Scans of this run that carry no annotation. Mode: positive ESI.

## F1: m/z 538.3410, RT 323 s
# m/z	Height
133.086	0.016
251.208	0.013
266.260	0.011
276.153	0.016
309.279	0.103
310.284	0.013
311.293	0.020
535.351	0.011
535.397	0.012
536.327	0.175
536.411	0.013
536.620	0.066
536.814	0.021
538.341	1.000

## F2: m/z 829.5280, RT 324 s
# m/z	Height
309.273	0.006
310.283	0.005
825.575	0.014
829.527	1.000

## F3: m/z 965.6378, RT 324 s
# m/z	Height
309.278	0.013
310.284	0.007
961.609	0.045
961.679	0.029
962.606	0.030
962.687	0.008
963.618	0.015
965.636	1.000

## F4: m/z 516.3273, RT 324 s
# m/z	Height
133.083	0.016
205.209	0.015
309.252	0.021
309.275	0.028
321.240	0.020
371.259	0.023
374.225	0.021
513.343	0.188
514.307	0.071
514.363	0.058
514.406	0.018
514.655	0.038
514.812	0.043
516.328	1.000

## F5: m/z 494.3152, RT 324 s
# m/z	Height
89.053	0.010
99.072	0.008
130.057	0.008
155.096	0.009
276.156	0.008
309.277	0.057
310.280	0.021
413.322	0.112
414.332	0.043
437.311	0.014
491.862	0.012
492.333	0.013
492.815	0.012
494.316	1.000

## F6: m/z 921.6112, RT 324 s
# m/z	Height
309.278	0.007
310.282	0.009
917.581	0.027
917.661	0.017
918.582	0.022
918.653	0.009
919.586	0.010
921.611	1.000

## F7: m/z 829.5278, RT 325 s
# m/z	Height
309.282	0.013
461.324	0.005
825.577	0.012
826.579	0.006
827.451	0.006
827.535	0.009
827.581	0.010
829.529	1.000

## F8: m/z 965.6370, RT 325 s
# m/z	Height
309.276	0.011
311.300	0.009
493.335	0.010
613.402	0.012
877.588	0.010
961.160	0.011
961.605	0.335
962.189	0.009
962.608	0.211
962.738	0.009
963.545	0.013
963.616	0.088
963.710	0.014
965.636	1.000

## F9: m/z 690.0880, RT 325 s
# m/z	Height
89.056	0.053
133.082	0.051
144.073	0.024
166.090	0.047
232.130	0.022
291.205	0.022
311.298	0.175
365.254	0.023
683.098	0.030
686.466	0.024
687.469	0.056
688.435	0.056
688.503	0.033
690.090	1.000

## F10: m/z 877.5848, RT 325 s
# m/z	Height
309.277	0.008
873.557	0.017
873.632	0.010
874.550	0.018
874.631	0.007
875.564	0.008
877.587	1.000

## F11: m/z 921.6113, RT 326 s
# m/z	Height
309.234	0.006
309.277	0.012
310.281	0.008
311.295	0.007
425.346	0.007
459.348	0.007
465.326	0.006
465.364	0.011
561.286	0.007
833.579	0.008
917.581	0.287
918.587	0.193
919.585	0.084
921.609	1.000

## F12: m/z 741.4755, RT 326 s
# m/z	Height
131.089	0.006
199.174	0.006
306.710	0.006
337.101	0.008
459.225	0.006
691.092	0.006
725.515	0.006
737.525	0.018
737.961	0.009
738.479	0.023
738.976	0.018
739.471	0.024
739.544	0.015
741.475	1.000

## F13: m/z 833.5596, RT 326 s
# m/z	Height
309.280	0.008
310.282	0.008
829.527	0.017
829.613	0.008
830.527	0.018
831.533	0.007
833.559	1.000

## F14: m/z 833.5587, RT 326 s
# m/z	Height
309.283	0.008
310.283	0.013
829.536	0.022
829.605	0.012
830.533	0.015
830.605	0.011
831.527	0.013
833.559	1.000

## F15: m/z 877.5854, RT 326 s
# m/z	Height
309.279	0.013
310.280	0.015
441.253	0.007
509.348	0.010
510.345	0.007
559.290	0.008
863.811	0.007
873.552	0.206
873.622	0.025
874.385	0.007
874.560	0.175
875.565	0.059
875.664	0.007
877.585	1.000

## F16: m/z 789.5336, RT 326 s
# m/z	Height
309.282	0.006
310.284	0.011
507.276	0.006
785.504	0.019
785.571	0.006
786.506	0.018
787.526	0.014
789.533	1.000

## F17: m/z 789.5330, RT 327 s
# m/z	Height
309.277	0.010
310.280	0.005
785.502	0.018
785.568	0.007
786.506	0.018
786.581	0.006
787.518	0.009
789.533	1.000

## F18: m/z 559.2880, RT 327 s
# m/z	Height
80.942	0.018
164.083	0.019
165.083	0.020
207.134	0.055
221.114	0.026
227.168	0.044
235.136	0.023
262.139	0.019
263.121	0.027
301.167	0.021
519.306	0.034
556.381	0.040
557.381	0.130
559.289	1.000

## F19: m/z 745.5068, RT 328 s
# m/z	Height
309.285	0.006
741.481	0.007
742.479	0.020
743.489	0.014
743.548	0.005
745.507	1.000

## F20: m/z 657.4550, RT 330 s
# m/z	Height
89.054	0.010
109.099	0.011
133.083	0.012
173.120	0.011
309.275	0.009
653.422	0.012
654.365	0.010
654.434	0.040
654.550	0.011
654.582	0.011
655.317	0.011
655.436	0.071
655.925	0.012
657.454	1.000

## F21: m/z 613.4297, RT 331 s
# m/z	Height
263.228	0.010
290.070	0.010
371.097	0.015
411.253	0.012
430.100	0.011
592.480	0.010
610.410	0.014
610.491	0.010
610.582	0.016
611.289	0.011
611.320	0.012
611.394	0.033
611.459	0.014
613.429	1.000

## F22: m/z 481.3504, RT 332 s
# m/z	Height
97.098	0.007
177.110	0.007
187.138	0.008
189.107	0.007
227.125	0.009
439.320	0.013
439.346	0.011
463.383	0.008
464.365	0.008
465.397	0.008
478.368	0.019
479.292	0.007
479.342	0.037
481.350	1.000

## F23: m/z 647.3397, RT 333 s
# m/z	Height
89.056	0.035
177.113	0.032
277.104	0.047
288.269	0.028
337.102	0.073
353.237	0.022
491.303	0.027
643.468	0.040
644.466	0.126
645.411	0.077
645.438	0.088
645.479	0.079
645.592	0.034
647.339	1.000

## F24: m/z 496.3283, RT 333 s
# m/z	Height
223.176	0.073
277.213	0.143
279.232	0.096
295.227	0.134
297.069	0.085
378.158	0.073
379.256	0.082
493.285	0.085
493.322	0.114
493.387	0.076
494.343	0.339
494.571	0.109
494.821	0.149
496.335	1.000

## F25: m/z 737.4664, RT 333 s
# m/z	Height
227.134	0.101
277.154	0.098
295.233	0.093
609.345	0.098
615.451	0.123
693.420	0.109
733.537	0.158
734.439	0.123
734.489	0.188
735.391	0.396
735.455	0.301
735.510	0.284
735.963	0.227
737.462	1.000

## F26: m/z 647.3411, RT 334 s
# m/z	Height
117.089	0.029
133.085	0.026
277.099	0.048
289.154	0.024
333.199	0.033
337.108	0.133
443.397	0.024
643.477	0.027
644.479	0.153
644.927	0.029
645.381	0.044
645.428	0.073
645.475	0.089
647.343	1.000

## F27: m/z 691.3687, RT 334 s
# m/z	Height
223.065	0.022
309.119	0.026
343.183	0.024
366.144	0.028
388.106	0.029
571.418	0.041
617.456	0.025
671.519	0.025
687.489	0.075
688.496	0.108
689.379	0.039
689.451	0.129
689.507	0.153
691.369	1.000

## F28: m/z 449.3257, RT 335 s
# m/z	Height
135.113	0.049
149.127	0.055
161.137	0.059
175.143	0.037
277.171	0.032
303.226	0.032
389.334	0.045
410.327	0.037
411.364	0.071
428.348	0.034
429.363	0.043
447.342	0.070
447.385	0.084
449.324	1.000

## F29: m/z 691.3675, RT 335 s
# m/z	Height
109.019	0.021
227.127	0.027
297.048	0.018
305.132	0.019
349.186	0.023
391.244	0.018
445.233	0.018
477.234	0.021
571.404	0.036
620.455	0.021
687.504	0.077
688.489	0.061
689.495	0.116
691.367	1.000

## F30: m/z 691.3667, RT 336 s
# m/z	Height
177.114	0.025
192.172	0.036
209.155	0.027
211.114	0.026
283.179	0.027
329.274	0.033
347.181	0.026
419.286	0.027
543.053	0.025
687.492	0.092
688.488	0.150
689.458	0.128
689.499	0.146
691.366	1.000

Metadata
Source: Homo sapiens
MS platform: maXis
Sample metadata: clinical group: healthy; material: skin
Title: DrugMetabolism
Tags: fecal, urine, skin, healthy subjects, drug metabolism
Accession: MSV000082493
